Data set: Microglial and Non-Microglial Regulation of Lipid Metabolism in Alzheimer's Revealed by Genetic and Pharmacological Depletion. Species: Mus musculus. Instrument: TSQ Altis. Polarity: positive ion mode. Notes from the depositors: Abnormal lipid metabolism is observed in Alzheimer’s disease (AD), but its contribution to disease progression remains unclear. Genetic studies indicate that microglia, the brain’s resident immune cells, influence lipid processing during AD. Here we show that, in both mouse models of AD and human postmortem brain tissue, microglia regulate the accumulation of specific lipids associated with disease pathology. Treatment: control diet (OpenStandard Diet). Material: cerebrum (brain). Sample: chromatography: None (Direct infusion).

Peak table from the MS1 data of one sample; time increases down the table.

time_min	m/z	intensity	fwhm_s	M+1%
6.63	603.8	5.2e4	14	-
6.63	857.7	4.8e4	6	-
6.63	611.9	4.8e4	5	-
6.63	977.3	4.4e4	11	-
6.63	676.2	4.2e4	6	-
6.64	825.8	1.0e5	2	-
6.64	605.3	5.8e4	6	-
6.64	928.2	5.2e4	16	-
6.64	946.9	4.7e4	11	-
6.64	773.0	4.4e4	8	-
6.64	916.6	4.3e4	6	-
6.64	951.7	3.6e4	24	-
6.65	657.5	8.5e4	6	-
6.65	960.3	7.1e4	12	-
6.65	604.4	5.9e4	22	-
6.65	892.5	5.7e4	18	-
6.65	873.2	5.5e4	26	-
6.65	918.5	5.1e4	11	-
6.67	675.7	9.1e4	4	-
6.67	630.8	6.2e4	6	-
6.67	686.3	6.2e4	17	-
6.67	928.8	4.0e4	6	-
6.67	659.0	3.9e4	6	-
6.67	981.2	3.2e4	3	-
6.68	745.4	8.8e4	22	-
6.68	757.1	8.1e4	8	-
6.68	831.0	7.1e4	13	-
6.68	743.8	6.6e4	9	-
6.68	702.4	6.1e4	17	-
6.68	905.6	5.9e4	11	-
6.68	650.8	5.7e4	14	-
6.68	619.6	5.6e4	10	-
6.68	608.3	4.6e4	6	-
6.68	883.5	4.5e4	22	-
6.68	987.3	4.2e4	14	-
6.69	894.6	6.4e4	5	-
6.69	886.1	5.8e4	17	-
6.69	665.4	5.3e4	10	-
6.69	939.4	5.0e4	13	-
6.69	977.1	4.2e4	9	-
6.69	961.0	4.2e4	14	-
6.69	900.9	3.6e4	5	-
6.71	623.2	7.0e4	30	-
6.71	644.5	5.4e4	15	-
6.71	971.2	5.2e4	21	-
6.71	901.8	4.5e4	14	-
6.71	865.6	4.3e4	4	-
6.72	899.1	1.0e5	5	-
6.72	824.2	9.4e4	9	-
6.72	837.9	8.4e4	11	-
6.72	906.6	7.4e4	8	-
6.72	707.8	7.0e4	13	-
6.72	863.8	6.9e4	26	-
6.72	622.2	6.7e4	3	-
6.72	712.2	6.1e4	6	-
6.72	652.3	6.1e4	12	-
6.72	831.9	5.9e4	8	-
6.72	908.1	5.7e4	6	-
6.72	952.7	5.3e4	11	-
6.72	972.4	5.3e4	6	-
6.72	622.7	5.1e4	7	-
6.72	927.0	5.0e4	10	-
6.72	875.9	3.6e4	7	-
6.73	627.0	8.4e4	14	-
6.73	684.9	7.7e4	4	-
6.73	663.9	7.6e4	14	-
6.73	685.9	5.9e4	6	-
6.73	855.8	5.5e4	5	-
6.73	944.3	4.4e4	8	-
6.75	657.2	6.9e4	6	-
6.75	672.8	6.8e4	6	62
6.75	621.1	6.7e4	15	-
6.75	880.5	6.7e4	10	81
6.75	980.9	5.8e4	9	-
6.75	714.8	5.6e4	18	-
6.75	853.2	5.5e4	7	-
6.75	660.0	4.7e4	11	-
6.75	941.9	3.9e4	10	-
6.76	749.0	9.7e4	4	-
6.76	653.2	8.7e4	13	-
6.76	726.3	7.8e4	13	-
6.76	725.8	6.0e4	6	-
6.76	656.2	6.0e4	12	-
6.76	941.5	5.6e4	22	-
6.76	921.8	5.3e4	7	-
6.77	610.6	7.3e4	28	-
6.77	631.4	6.1e4	13	-
6.77	998.7	5.1e4	8	-
6.77	924.2	4.9e4	14	-
6.77	643.9	4.7e4	22	-
6.77	966.4	4.7e4	10	-
6.77	944.8	4.1e4	10	-
6.77	667.9	3.7e4	6	-
6.79	703.8	6.2e4	13	-
6.79	998.1	4.3e4	17	-
6.79	958.8	3.4e4	7	-
6.80	654.2	6.9e4	3	-
6.80	615.3	6.2e4	4	-
6.80	633.0	4.9e4	6	-
6.81	786.2	1.1e5	10	-
6.81	722.1	1.1e5	12	-
6.81	662.6	8.9e4	12	-
6.81	826.2	7.3e4	15	-
6.81	728.2	7.2e4	6	-
6.81	727.2	7.0e4	12	-
6.81	732.1	6.3e4	6	-
6.81	919.4	5.7e4	12	-
6.81	947.5	5.2e4	10	-
6.83	928.7	5.4e4	5	78
6.83	905.9	4.8e4	11	-
6.83	975.6	4.7e4	22	-
6.83	935.0	4.6e4	6	-
6.83	922.4	4.6e4	22	-
6.83	991.9	4.2e4	8	-
6.83	873.7	4.1e4	10	-
6.83	960.0	3.8e4	10	-
6.84	638.2	7.1e4	6	-
6.84	639.3	6.6e4	23	-
6.84	666.9	5.7e4	6	-
6.84	921.2	4.6e4	27	-
6.84	877.4	3.9e4	5	-
6.85	907.7	1.2e5	4	-
6.85	727.7	8.2e4	7	-
6.85	635.1	6.5e4	6	-
6.85	634.1	6.3e4	7	-
6.85	621.7	5.3e4	7	-
6.85	979.9	4.2e4	5	-
6.87	748.6	1.0e5	9	-
6.87	720.8	5.0e4	10	-
6.88	864.3	7.2e4	11	-
6.88	713.7	5.7e4	4	-
6.88	647.1	4.9e4	6	-
6.88	989.6	4.8e4	6	-
6.88	946.4	4.6e4	17	-
6.88	952.6	2.3e4	4	-
6.89	911.9	1.1e5	6	-
6.89	910.9	1.1e5	6	-
6.89	882.3	7.0e4	14	-
6.89	935.8	3.3e4	16	-
6.89	999.4	3.2e4	10	-
6.89	626.9	2.9e4	4	-
6.91	745.9	8.9e4	9	-
6.91	623.4	6.2e4	16	-
6.91	713.1	6.1e4	8	-
6.91	927.0	3.1e4	6	-
6.92	653.9	6.9e4	2	-
6.92	887.1	5.7e4	6	-
6.93	825.7	6.0e4	4	-
6.93	635.6	5.5e4	9	-
6.93	851.2	5.0e4	8	-
6.93	952.9	3.1e4	4	-
6.97	713.3	6.7e4	4	-
